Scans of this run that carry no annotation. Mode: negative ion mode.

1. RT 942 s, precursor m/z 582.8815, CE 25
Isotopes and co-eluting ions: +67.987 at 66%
579.457 (100), 242.943 (51), 174.956 (39), 565.127 (37), 159.947 (33), 554.527 (28), 165.818 (28), 238.085 (24)

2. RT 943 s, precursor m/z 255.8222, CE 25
219.845 (100), 97.480 (13), 240.234 (7), 97.475 (7), 133.828 (6)

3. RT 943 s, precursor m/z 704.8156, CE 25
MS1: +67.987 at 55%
102.956 (100), 92.926 (95), 296.890 (94), 228.902 (71), 238.932 (60), 609.965 (46), 378.382 (43), 79.943 (43), 380.674 (42), 356.413 (42), 317.321 (42), 364.877 (41), 496.879 (41), 306.919 (40)

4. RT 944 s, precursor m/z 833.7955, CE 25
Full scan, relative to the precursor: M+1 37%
579.529 (100), 579.441 (94), 224.246 (51), 213.217 (44), 441.482 (43)

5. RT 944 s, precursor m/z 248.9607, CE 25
112.984 (100)

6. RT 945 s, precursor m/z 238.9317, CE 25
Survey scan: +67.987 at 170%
102.955 (100), 195.139 (10), 112.984 (9), 121.064 (4), 233.915 (4)

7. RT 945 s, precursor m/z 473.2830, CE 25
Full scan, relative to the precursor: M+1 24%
473.285 (100), 408.271 (8), 94.874 (7), 131.860 (6)

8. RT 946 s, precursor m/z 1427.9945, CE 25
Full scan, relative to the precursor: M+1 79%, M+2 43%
281.248 (100), 152.995 (53), 253.217 (53), 417.240 (49), 671.467 (28), 78.957 (23), 699.498 (22), 389.209 (15), 408.216 (10), 391.231 (10), 890.571 (10), 1156.526 (9), 729.262 (9), 811.744 (9)

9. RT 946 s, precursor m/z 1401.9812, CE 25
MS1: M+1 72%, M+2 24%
281.247 (100), 152.995 (94), 253.218 (56), 417.249 (40), 389.214 (39), 1389.317 (35), 671.463 (34), 673.487 (32), 255.231 (32), 78.957 (31), 645.449 (31), 1114.749 (31), 347.698 (28), 104.130 (27)

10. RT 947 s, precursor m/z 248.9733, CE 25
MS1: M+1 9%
248.973 (100), 112.984 (2)

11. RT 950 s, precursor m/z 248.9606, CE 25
112.984 (100)

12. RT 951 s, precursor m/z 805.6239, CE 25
627.519 (100), 759.616 (47), 278.079 (15), 782.452 (13), 208.771 (13), 109.927 (13), 91.045 (11)

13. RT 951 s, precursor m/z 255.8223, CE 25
219.845 (100), 255.823 (8), 119.946 (8)

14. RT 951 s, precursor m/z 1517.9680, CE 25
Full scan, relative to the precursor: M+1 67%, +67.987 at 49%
97.479 (100), 1250.795 (25), 606.146 (22), 472.866 (19), 464.818 (19), 360.294 (18), 217.148 (18), 236.854 (17), 235.919 (17), 128.062 (17), 96.363 (17), 119.020 (16)

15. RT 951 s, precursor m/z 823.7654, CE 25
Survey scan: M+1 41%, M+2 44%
546.507 (100), 795.017 (94), 410.851 (90), 722.602 (89), 95.893 (77), 289.679 (73)

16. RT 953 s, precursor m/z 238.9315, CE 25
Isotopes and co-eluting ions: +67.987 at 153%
102.956 (100), 195.139 (9), 112.984 (5), 91.114 (4)

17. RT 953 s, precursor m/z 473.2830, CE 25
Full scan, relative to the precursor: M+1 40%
473.282 (100), 185.082 (6), 323.349 (5), 75.071 (5)

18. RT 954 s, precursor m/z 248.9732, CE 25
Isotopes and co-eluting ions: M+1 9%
248.973 (100), 112.984 (2)

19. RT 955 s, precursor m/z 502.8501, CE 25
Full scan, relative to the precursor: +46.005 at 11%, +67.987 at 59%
94.923 (100), 111.004 (66), 143.656 (60), 86.474 (59)

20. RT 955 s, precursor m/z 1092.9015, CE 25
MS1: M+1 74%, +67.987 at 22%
255.233 (100), 646.615 (18), 790.650 (15), 113.023 (15), 365.343 (7), 269.250 (5), 101.022 (5), 808.669 (5), 947.027 (5), 152.914 (4), 75.984 (4), 384.059 (4), 173.041 (4)

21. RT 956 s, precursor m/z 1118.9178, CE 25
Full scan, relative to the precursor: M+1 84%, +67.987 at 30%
281.249 (100), 646.615 (15), 790.658 (12), 113.023 (10), 365.343 (10), 808.669 (6), 1098.047 (6), 387.951 (6), 125.143 (5), 503.250 (5), 791.453 (5), 461.915 (5), 574.987 (5), 101.022 (4)

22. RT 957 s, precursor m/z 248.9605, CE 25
112.984 (100)

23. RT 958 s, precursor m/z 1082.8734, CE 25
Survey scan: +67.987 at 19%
97.478 (100), 550.918 (26), 568.759 (23), 168.272 (23), 91.623 (21), 186.674 (21), 146.724 (20)

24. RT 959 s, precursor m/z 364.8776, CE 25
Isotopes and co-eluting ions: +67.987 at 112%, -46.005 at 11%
92.926 (100), 102.955 (69), 177.026 (21), 228.903 (17)

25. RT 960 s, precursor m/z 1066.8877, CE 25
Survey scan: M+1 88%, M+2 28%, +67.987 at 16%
579.260 (100), 579.352 (39), 227.203 (32), 255.233 (29), 247.168 (29), 900.709 (28), 327.171 (27), 91.058 (27), 347.811 (27)

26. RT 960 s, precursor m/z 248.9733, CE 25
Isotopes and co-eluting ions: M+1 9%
248.973 (100), 112.984 (2)

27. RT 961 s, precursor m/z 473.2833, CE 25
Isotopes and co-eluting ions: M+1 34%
473.284 (100), 97.480 (10), 262.153 (8), 380.705 (7)

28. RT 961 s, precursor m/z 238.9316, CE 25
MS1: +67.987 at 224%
102.956 (100), 195.139 (8), 112.984 (8), 231.978 (5), 175.025 (4)

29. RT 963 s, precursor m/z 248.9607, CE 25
112.984 (100)

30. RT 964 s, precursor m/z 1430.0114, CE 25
281.249 (100), 152.995 (62), 255.233 (45), 417.241 (33), 673.483 (27), 78.957 (20), 699.495 (20), 230.143 (15), 864.153 (12), 329.938 (10), 277.851 (10), 627.707 (10), 102.128 (9), 113.019 (9)

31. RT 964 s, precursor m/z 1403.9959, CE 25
281.248 (100), 255.233 (96), 152.994 (67), 673.482 (65), 391.227 (36), 78.957 (27), 417.243 (25), 238.073 (13), 256.174 (13), 411.887 (12), 767.452 (11), 593.044 (11), 247.952 (11), 612.219 (11)

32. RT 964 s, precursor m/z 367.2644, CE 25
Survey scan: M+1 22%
367.264 (100), 94.923 (32), 231.930 (12), 271.015 (10)

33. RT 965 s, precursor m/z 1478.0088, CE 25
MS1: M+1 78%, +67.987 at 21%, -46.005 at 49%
281.248 (100), 230.168 (27), 1050.599 (24), 857.481 (23), 834.929 (22), 958.583 (20), 1010.052 (19)

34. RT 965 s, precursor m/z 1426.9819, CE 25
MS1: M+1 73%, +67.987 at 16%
230.220 (100), 1426.963 (87), 832.453 (79), 152.995 (77), 938.365 (74), 1150.424 (73), 390.714 (67), 255.234 (64)

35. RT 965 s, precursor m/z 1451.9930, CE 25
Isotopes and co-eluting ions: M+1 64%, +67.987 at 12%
97.478 (100), 281.248 (40), 80.924 (24), 104.604 (24), 151.898 (22), 162.536 (22)

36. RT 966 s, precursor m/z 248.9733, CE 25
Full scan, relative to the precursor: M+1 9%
248.973 (100), 112.984 (2)

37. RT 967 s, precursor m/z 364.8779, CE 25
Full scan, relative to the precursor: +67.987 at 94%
92.926 (100), 102.955 (66), 97.477 (63), 332.524 (28), 331.136 (23), 146.531 (23), 155.460 (23), 121.573 (22), 123.827 (21), 171.276 (20), 97.725 (20)

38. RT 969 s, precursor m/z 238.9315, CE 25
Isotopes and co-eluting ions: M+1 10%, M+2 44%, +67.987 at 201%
102.955 (100), 195.138 (13), 112.984 (4)

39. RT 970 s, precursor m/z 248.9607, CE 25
112.984 (100)

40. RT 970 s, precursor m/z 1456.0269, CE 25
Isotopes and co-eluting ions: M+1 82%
281.248 (100), 417.241 (41), 152.995 (29), 699.496 (27), 435.250 (24), 78.957 (22), 1310.152 (11), 164.020 (9), 168.159 (9), 189.239 (9)

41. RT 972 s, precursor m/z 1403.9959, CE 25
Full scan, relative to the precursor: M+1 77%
152.995 (100), 281.249 (94), 255.232 (90), 673.480 (73), 369.821 (40), 391.226 (40), 194.081 (35)

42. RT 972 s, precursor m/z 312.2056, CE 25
312.204 (100), 89.665 (17), 162.463 (15), 156.138 (14), 150.100 (14), 217.523 (14), 119.641 (13), 189.615 (12), 188.352 (12)

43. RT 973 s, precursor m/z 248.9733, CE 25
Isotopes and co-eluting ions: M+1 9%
248.973 (100), 112.984 (2)

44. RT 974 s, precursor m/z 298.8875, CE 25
94.924 (100), 102.955 (39), 104.952 (37), 239.860 (15), 237.279 (11), 194.238 (10)

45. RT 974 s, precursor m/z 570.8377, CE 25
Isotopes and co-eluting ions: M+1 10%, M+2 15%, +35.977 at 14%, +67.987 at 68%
97.478 (100), 230.899 (75), 241.463 (70), 403.554 (69), 415.135 (65), 292.425 (59)

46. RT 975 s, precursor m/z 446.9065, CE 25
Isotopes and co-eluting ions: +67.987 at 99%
174.955 (100), 242.943 (39), 202.032 (14), 378.662 (13), 401.312 (11), 240.012 (11), 171.050 (11)

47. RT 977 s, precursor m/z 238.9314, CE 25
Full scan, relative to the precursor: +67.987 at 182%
102.956 (100), 195.138 (12), 112.984 (10)

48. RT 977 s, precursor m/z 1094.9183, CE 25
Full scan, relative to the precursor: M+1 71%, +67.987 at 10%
255.233 (100), 792.676 (31), 648.634 (21), 113.023 (14), 367.358 (12), 959.632 (11), 504.140 (10), 371.341 (10), 288.890 (9), 440.525 (8), 375.694 (8)

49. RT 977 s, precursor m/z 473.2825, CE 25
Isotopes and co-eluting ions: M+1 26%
473.282 (100), 359.251 (7), 457.318 (7), 385.224 (6), 173.970 (6)

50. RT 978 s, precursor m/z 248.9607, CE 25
112.984 (100)

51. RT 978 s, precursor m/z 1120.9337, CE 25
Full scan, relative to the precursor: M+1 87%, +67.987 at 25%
281.249 (100), 792.669 (18), 648.631 (15), 293.929 (11), 295.265 (10), 113.023 (9), 101.022 (8), 764.058 (8), 189.999 (8), 726.672 (8), 193.147 (8), 374.207 (8)

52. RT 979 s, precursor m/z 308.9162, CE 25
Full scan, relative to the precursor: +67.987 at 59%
104.953 (100), 112.984 (22), 275.858 (6)

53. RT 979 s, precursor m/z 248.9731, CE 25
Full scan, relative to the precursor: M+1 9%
248.973 (100), 112.984 (4)

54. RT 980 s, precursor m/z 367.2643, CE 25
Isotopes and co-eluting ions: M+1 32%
367.264 (100), 94.923 (36), 104.952 (13), 102.955 (11), 333.692 (10), 342.183 (9), 231.932 (9)

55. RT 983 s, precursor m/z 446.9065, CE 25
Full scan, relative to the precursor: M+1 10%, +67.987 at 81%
174.956 (100), 242.943 (48), 127.338 (16), 217.403 (16), 171.781 (16), 81.667 (15)

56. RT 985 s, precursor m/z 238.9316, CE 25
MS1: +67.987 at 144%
102.956 (100), 195.139 (10), 112.985 (5)

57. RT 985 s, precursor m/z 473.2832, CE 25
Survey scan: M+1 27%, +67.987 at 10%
473.282 (100), 97.479 (15), 109.273 (6), 156.385 (6), 101.442 (6), 154.926 (5), 107.562 (5), 93.906 (5), 84.468 (4)

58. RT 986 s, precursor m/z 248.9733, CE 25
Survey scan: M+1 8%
248.973 (100), 112.984 (3)

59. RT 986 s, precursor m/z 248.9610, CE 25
112.984 (100)

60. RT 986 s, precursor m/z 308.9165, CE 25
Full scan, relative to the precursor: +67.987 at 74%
104.953 (100), 220.852 (15), 112.984 (13), 222.763 (8), 122.161 (7)

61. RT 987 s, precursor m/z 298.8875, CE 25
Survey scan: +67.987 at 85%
94.924 (100), 104.952 (43), 102.955 (31), 289.008 (12), 289.043 (10), 279.132 (10)

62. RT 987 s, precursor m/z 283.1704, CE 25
283.167 (100), 107.048 (16), 163.113 (13), 221.191 (13)

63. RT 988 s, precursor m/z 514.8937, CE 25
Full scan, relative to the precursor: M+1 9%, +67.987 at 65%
174.956 (100), 242.944 (55), 97.476 (42), 96.062 (34), 94.842 (33), 331.416 (32), 76.329 (28)

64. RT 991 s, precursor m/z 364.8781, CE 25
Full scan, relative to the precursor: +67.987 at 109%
102.955 (100), 92.927 (87), 228.903 (35), 122.999 (17)

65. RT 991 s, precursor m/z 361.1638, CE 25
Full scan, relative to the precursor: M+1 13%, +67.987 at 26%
236.105 (100), 293.176 (57), 221.155 (46), 240.830 (15)

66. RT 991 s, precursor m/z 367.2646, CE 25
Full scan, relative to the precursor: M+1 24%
367.264 (100), 94.923 (25), 187.941 (16), 231.931 (12), 326.094 (10), 98.926 (9)

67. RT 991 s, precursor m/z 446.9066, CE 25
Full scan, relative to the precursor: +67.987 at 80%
174.955 (100), 242.943 (44), 137.251 (18), 186.805 (16), 262.352 (15)

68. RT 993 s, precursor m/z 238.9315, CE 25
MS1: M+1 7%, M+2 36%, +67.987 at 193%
102.956 (100), 195.138 (11), 112.984 (6)

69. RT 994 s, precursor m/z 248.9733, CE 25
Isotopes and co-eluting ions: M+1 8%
248.973 (100), 112.984 (3)

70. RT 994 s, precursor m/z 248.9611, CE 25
112.984 (100)

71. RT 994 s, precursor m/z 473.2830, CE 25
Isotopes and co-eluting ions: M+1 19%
473.282 (100), 97.478 (10), 448.949 (7), 135.187 (6), 115.356 (6), 118.260 (6), 115.407 (5), 99.738 (5), 119.244 (5), 137.798 (5), 91.442 (5)

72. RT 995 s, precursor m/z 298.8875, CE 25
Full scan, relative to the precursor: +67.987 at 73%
94.924 (100), 104.952 (28), 102.955 (21), 75.969 (10)

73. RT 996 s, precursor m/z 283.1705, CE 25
283.168 (100), 107.048 (31), 163.112 (20), 81.882 (16), 243.751 (15), 217.038 (15), 110.127 (14)

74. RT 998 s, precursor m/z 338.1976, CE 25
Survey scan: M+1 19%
289.476 (100), 93.858 (95), 75.786 (87)

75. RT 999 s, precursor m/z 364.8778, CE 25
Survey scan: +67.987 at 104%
92.927 (100), 102.955 (81), 228.902 (36), 189.162 (17)

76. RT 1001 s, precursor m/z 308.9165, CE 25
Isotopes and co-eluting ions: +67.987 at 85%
104.953 (100), 220.853 (19), 112.984 (11)

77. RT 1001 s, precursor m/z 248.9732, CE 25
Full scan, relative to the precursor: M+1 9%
248.973 (100), 112.984 (3)

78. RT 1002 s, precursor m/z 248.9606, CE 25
112.984 (100)

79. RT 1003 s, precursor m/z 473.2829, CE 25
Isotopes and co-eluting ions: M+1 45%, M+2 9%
473.284 (100), 100.940 (8), 281.273 (7), 268.954 (7), 416.822 (7), 214.980 (7)

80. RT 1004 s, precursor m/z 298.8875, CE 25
94.924 (100), 104.952 (26), 102.955 (20), 252.996 (11), 75.006 (8), 252.905 (8), 211.242 (8), 246.061 (7), 102.882 (7), 96.962 (6)

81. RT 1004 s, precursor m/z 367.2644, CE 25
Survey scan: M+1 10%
367.264 (100), 94.923 (28), 231.933 (19), 102.955 (11), 205.160 (9), 310.822 (8), 121.017 (7), 275.767 (7), 141.063 (6), 112.959 (6)

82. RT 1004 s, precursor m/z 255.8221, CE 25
219.845 (100), 119.946 (12), 255.822 (6)

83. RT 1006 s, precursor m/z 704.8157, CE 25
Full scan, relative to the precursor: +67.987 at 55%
579.437 (100), 116.960 (31), 649.561 (31), 188.149 (30), 84.042 (30)

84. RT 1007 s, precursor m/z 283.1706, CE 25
283.167 (100), 163.112 (17), 152.086 (15)

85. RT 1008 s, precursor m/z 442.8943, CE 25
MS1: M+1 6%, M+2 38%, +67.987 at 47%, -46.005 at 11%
102.955 (100), 238.930 (33), 112.985 (32), 428.118 (17), 334.316 (17), 157.185 (15), 128.991 (13), 122.060 (13)

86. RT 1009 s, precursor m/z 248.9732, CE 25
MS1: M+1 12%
248.973 (100), 112.984 (6)

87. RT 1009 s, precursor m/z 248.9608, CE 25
112.984 (100)

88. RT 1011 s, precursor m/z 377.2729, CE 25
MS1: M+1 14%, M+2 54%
104.952 (100), 112.984 (41), 254.219 (31), 119.013 (28)

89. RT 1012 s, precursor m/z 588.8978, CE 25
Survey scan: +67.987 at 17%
112.984 (100), 248.962 (51), 382.996 (37), 150.030 (35), 287.157 (35), 251.100 (34), 438.340 (33), 154.043 (33), 138.903 (32)

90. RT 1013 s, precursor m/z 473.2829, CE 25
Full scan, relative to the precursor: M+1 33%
473.281 (100), 403.478 (7), 127.919 (6), 194.993 (5)

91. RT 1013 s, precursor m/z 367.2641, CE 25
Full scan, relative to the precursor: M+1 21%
367.264 (100), 94.923 (24), 231.930 (19), 187.942 (14), 230.902 (11), 250.929 (10), 112.984 (9), 102.955 (8), 122.988 (8), 253.123 (7), 85.092 (7), 157.894 (7), 167.177 (6)

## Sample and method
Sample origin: Homo sapiens
Mass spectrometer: Thermo Q Exactive Orbitrap
Study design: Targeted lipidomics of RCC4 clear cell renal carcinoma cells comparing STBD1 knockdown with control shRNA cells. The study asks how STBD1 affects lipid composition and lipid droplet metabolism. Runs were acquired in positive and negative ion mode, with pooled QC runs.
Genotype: STBD1 knockdown (shSTBD1)
Method: negative ion mode
Extract: methanol-chloroform lipid extraction
Material: renal cancer cells
Medium: DMEM with 10% fetal bovine serum
Strain: RCC4
Data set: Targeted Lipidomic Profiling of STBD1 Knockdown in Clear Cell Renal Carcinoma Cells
